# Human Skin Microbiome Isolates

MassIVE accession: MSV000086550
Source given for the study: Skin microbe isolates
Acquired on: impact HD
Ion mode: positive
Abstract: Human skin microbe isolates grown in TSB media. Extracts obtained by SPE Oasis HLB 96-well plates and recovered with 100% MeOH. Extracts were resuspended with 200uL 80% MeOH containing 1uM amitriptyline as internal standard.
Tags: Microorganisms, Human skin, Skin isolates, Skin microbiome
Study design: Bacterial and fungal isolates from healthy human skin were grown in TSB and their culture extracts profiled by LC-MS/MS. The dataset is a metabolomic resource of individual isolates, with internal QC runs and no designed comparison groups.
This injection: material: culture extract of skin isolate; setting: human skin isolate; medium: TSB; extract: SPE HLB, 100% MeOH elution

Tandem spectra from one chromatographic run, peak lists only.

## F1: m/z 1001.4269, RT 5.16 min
281.086 3, 295.103 1, 367.127 4, 381.143 3, 385.141 2, 453.167 3, 467.185 5, 471.178 3, 539.208 2, 553.224 6, 554.229 2, 557.217 5, 639.263 5, 643.257 6, 725.304 5, 726.302 2, 729.297 3, 811.344 4, 815.332 2, 897.380 3, 898.380 1, 1001.427 100.

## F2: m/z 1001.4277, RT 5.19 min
281.086 4, 367.128 6, 381.145 4, 385.139 2, 453.166 3, 467.189 5, 471.179 4, 553.224 10, 554.229 2, 557.220 5, 558.222 2, 639.262 7, 640.266 3, 643.259 7, 725.304 6, 726.305 2, 729.302 4, 811.338 4, 812.343 2, 815.340 3, 897.375 4, 1001.428 100.

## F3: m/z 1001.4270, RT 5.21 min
281.086 6, 295.103 2, 367.129 5, 381.144 3, 385.140 3, 453.167 4, 467.183 8, 471.178 3, 539.205 3, 553.224 10, 557.221 7, 639.263 8, 643.254 8, 644.263 3, 725.301 6, 729.291 4, 811.341 3, 815.335 3, 897.379 4, 898.370 2, 901.371 2, 1001.426 100.

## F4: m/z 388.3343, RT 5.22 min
88.041 6, 114.061 6, 130.974 5, 132.075 54, 133.079 7, 148.988 7, 150.087 8, 283.250 100, 284.255 13, 285.260 5, 388.331 11.

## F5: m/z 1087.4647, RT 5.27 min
155.046 2, 281.086 2, 367.126 3, 381.144 2, 453.170 2, 467.182 3, 471.177 2, 539.206 2, 553.224 4, 557.218 3, 639.263 5, 643.257 5, 725.302 4, 729.298 3, 730.305 1, 811.333 3, 815.333 2, 897.373 2, 901.372 2, 983.413 3, 984.417 1, 1087.464 100.

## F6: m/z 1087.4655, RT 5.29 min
281.085 2, 367.129 4, 381.143 2, 453.172 4, 467.185 5, 471.177 2, 539.206 4, 553.223 6, 557.221 6, 639.266 6, 640.265 2, 643.256 6, 644.268 2, 725.298 6, 729.296 5, 811.345 4, 815.333 4, 897.374 4, 901.368 3, 983.410 3, 987.410 2, 1087.463 100.

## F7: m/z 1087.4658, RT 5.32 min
155.046 2, 281.085 3, 367.129 4, 385.138 3, 453.168 4, 467.181 4, 471.185 3, 539.208 3, 553.223 5, 557.220 4, 639.267 6, 640.268 3, 643.258 5, 644.260 2, 725.301 7, 729.300 8, 811.337 4, 815.335 4, 897.378 3, 901.384 3, 983.422 2, 1087.463 100.

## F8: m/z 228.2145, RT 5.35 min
88.042 12, 102.061 11, 116.078 5, 130.096 3, 144.111 4, 228.215 100.

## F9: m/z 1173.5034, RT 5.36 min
281.088 2, 367.125 2, 385.144 1, 539.213 2, 553.222 3, 557.218 2, 558.225 1, 639.260 4, 640.254 1, 643.261 5, 725.296 4, 726.303 2, 729.301 3, 730.296 2, 811.339 3, 815.335 3, 897.386 3, 901.372 2, 902.384 1, 983.412 1, 1069.447 2, 1173.502 100.

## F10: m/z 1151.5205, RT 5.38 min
68.997 5, 155.046 100, 156.050 9, 173.059 9, 241.091 29, 242.094 4, 259.101 14, 260.107 3, 327.132 13, 328.139 2, 345.144 10, 413.173 4, 431.181 5, 499.213 2.

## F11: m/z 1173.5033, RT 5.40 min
281.083 2, 367.124 3, 453.167 3, 467.182 3, 553.227 3, 557.218 3, 639.262 5, 643.257 5, 725.300 4, 726.301 2, 729.301 4, 811.340 2, 812.353 2, 815.336 3, 897.376 3, 898.385 2, 901.374 2, 983.409 2, 987.406 2, 1069.459 2, 1070.462 2, 1173.502 100.

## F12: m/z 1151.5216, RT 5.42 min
87.010 4, 155.046 100, 156.050 9, 166.960 3, 167.002 3, 168.995 3, 173.058 8, 187.076 2, 241.090 24, 242.097 5, 259.105 9, 260.103 2, 327.132 11, 328.140 3, 345.146 9, 413.173 2, 431.195 6, 517.229 2.

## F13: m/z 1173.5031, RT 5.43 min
148.987 3, 155.045 5, 186.103 3, 295.108 6, 367.126 3, 467.181 8, 539.210 3, 553.229 4, 639.268 4, 640.267 4, 643.263 3, 725.295 9, 729.308 4, 781.469 4, 811.351 6, 812.357 4, 815.334 8, 897.400 4, 987.401 3, 1069.428 5, 1070.450 3, 1173.503 100.

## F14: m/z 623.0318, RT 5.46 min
125.964 5, 269.922 5, 289.930 8, 290.914 6, 291.925 5, 329.948 5, 331.943 14, 333.938 6, 351.951 11, 353.946 5, 373.956 5, 393.963 23, 413.971 15, 415.965 14, 455.983 22, 457.977 8, 475.989 25, 477.985 40, 540.004 100, 541.007 9, 558.015 33, 623.032 85.

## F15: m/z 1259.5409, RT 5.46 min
155.046 2, 381.144 1, 453.171 2, 467.185 2, 539.206 3, 553.225 2, 557.221 2, 639.261 4, 643.258 2, 725.301 5, 726.311 1, 729.290 2, 811.337 3, 812.343 1, 815.337 3, 897.376 2, 901.378 2, 902.376 1, 983.412 3, 987.413 2, 1069.456 2, 1259.540 100.

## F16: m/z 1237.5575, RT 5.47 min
68.998 6, 155.046 100, 156.049 7, 173.057 7, 241.091 36, 242.091 3, 259.102 12, 327.132 16, 328.134 2, 345.144 13, 346.147 3, 413.174 4, 431.182 10, 499.212 3.

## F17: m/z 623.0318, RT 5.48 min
269.922 5, 287.933 5, 289.930 9, 290.914 5, 291.927 5, 329.947 6, 331.943 14, 351.950 10, 353.946 5, 373.955 5, 393.963 26, 395.958 5, 413.970 14, 415.966 15, 455.982 24, 457.978 7, 475.989 25, 477.984 40, 540.004 100, 541.008 10, 558.015 38, 623.031 79.

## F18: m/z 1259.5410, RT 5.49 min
281.087 2, 367.128 2, 453.168 3, 467.185 2, 539.209 2, 553.227 2, 557.221 2, 639.262 5, 643.258 3, 725.306 5, 726.300 2, 729.300 3, 730.303 2, 811.350 3, 815.329 2, 816.341 2, 897.377 3, 901.377 2, 983.415 2, 987.410 3, 1069.447 3, 1259.542 100.

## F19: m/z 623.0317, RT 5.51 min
125.963 4, 269.922 6, 287.934 5, 289.930 8, 290.915 5, 291.926 5, 329.948 4, 331.943 15, 351.951 10, 353.948 5, 393.963 24, 395.960 4, 413.969 16, 415.965 14, 455.983 23, 457.979 6, 475.990 22, 477.986 39, 540.004 100, 541.007 9, 558.015 31, 623.031 81.

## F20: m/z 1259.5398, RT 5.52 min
155.047 3, 156.049 2, 453.167 3, 539.218 3, 553.224 2, 557.218 2, 625.243 2, 639.260 5, 643.264 3, 725.302 5, 729.298 4, 730.319 2, 811.327 4, 815.334 3, 898.387 2, 983.416 3, 987.406 3, 1259.539 100.

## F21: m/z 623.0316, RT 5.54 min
125.964 4, 269.922 5, 287.935 5, 289.930 8, 290.914 6, 329.947 5, 331.943 14, 351.950 9, 353.945 6, 373.955 4, 393.963 25, 395.958 4, 413.970 14, 415.966 14, 455.981 22, 457.979 7, 475.989 23, 477.985 37, 540.004 100, 541.008 9, 558.015 35, 623.032 80.

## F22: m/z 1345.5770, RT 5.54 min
155.046 2, 281.083 1, 471.181 1, 553.228 1, 557.223 2, 639.257 3, 643.261 2, 725.293 3, 729.297 2, 811.342 4, 812.337 2, 815.340 2, 897.375 2, 898.382 2, 901.379 3, 983.419 3, 984.425 1, 987.410 1, 1073.435 1, 1155.494 1, 1241.524 1, 1345.576 100.

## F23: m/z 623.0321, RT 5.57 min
125.964 5, 269.923 5, 289.930 9, 290.914 4, 329.947 5, 331.942 13, 333.939 5, 351.950 10, 353.946 5, 373.955 5, 393.963 27, 395.960 5, 413.971 15, 415.966 16, 455.982 25, 457.979 8, 475.989 23, 477.985 41, 540.003 100, 541.007 10, 558.016 33, 623.032 79.

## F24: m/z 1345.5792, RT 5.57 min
155.045 2, 281.086 3, 367.126 2, 453.173 2, 471.187 2, 639.257 5, 643.257 3, 711.288 1, 725.301 3, 729.299 3, 811.346 3, 815.335 3, 897.380 3, 901.376 3, 983.416 3, 984.413 2, 987.409 2, 1069.450 2, 1155.500 2, 1241.522 1, 1245.529 2, 1345.580 100.

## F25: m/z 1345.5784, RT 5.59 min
281.085 3, 367.124 3, 453.165 4, 539.211 2, 553.234 4, 557.227 3, 625.251 3, 639.267 3, 643.255 4, 725.298 4, 729.291 3, 811.339 5, 812.335 3, 815.341 4, 897.379 3, 983.428 3, 984.402 3, 1069.452 3, 1070.452 3, 1074.452 2, 1155.496 2, 1345.576 100.

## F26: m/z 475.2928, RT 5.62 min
251.031 100, 252.034 12, 307.097 84, 308.101 14, 325.108 3, 363.162 62, 364.166 17, 365.169 2, 381.176 2, 419.228 4, 473.339 3.

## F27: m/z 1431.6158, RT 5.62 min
155.047 2, 241.092 1, 367.131 2, 453.173 2, 539.206 1, 553.221 1, 557.223 2, 639.266 2, 725.302 3, 729.302 2, 811.341 2, 812.353 1, 815.336 4, 897.377 4, 901.370 3, 983.420 2, 987.409 2, 1069.457 2, 1155.491 1, 1159.478 1, 1241.526 2, 1431.615 100.

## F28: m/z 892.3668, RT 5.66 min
155.047 14, 241.088 4, 281.086 6, 299.100 3, 367.129 10, 385.142 6, 401.101 4, 453.169 15, 469.133 5, 471.178 7, 519.256 4, 539.210 8, 540.210 4, 557.220 4, 593.555 4, 625.248 12, 711.283 5, 754.307 4, 754.803 3, 763.309 3, 797.324 6, 892.364 100.

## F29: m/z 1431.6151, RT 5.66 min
155.044 3, 367.127 2, 453.167 2, 539.205 3, 553.220 2, 557.218 2, 625.251 3, 639.270 3, 643.262 2, 725.308 4, 726.300 3, 729.298 2, 811.330 4, 815.334 3, 897.370 3, 901.366 2, 983.410 3, 1069.450 3, 1073.449 3, 1159.492 3, 1327.551 2, 1431.615 100.

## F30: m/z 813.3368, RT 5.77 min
155.045 12, 278.077 9, 281.088 16, 295.104 14, 299.098 12, 364.117 12, 367.124 9, 381.144 22, 385.140 9, 401.115 7, 453.170 10, 467.183 12, 471.180 7, 500.187 10, 502.186 8, 639.261 8, 677.282 7, 718.300 8, 718.789 7, 761.813 7, 811.323 8, 813.334 100.
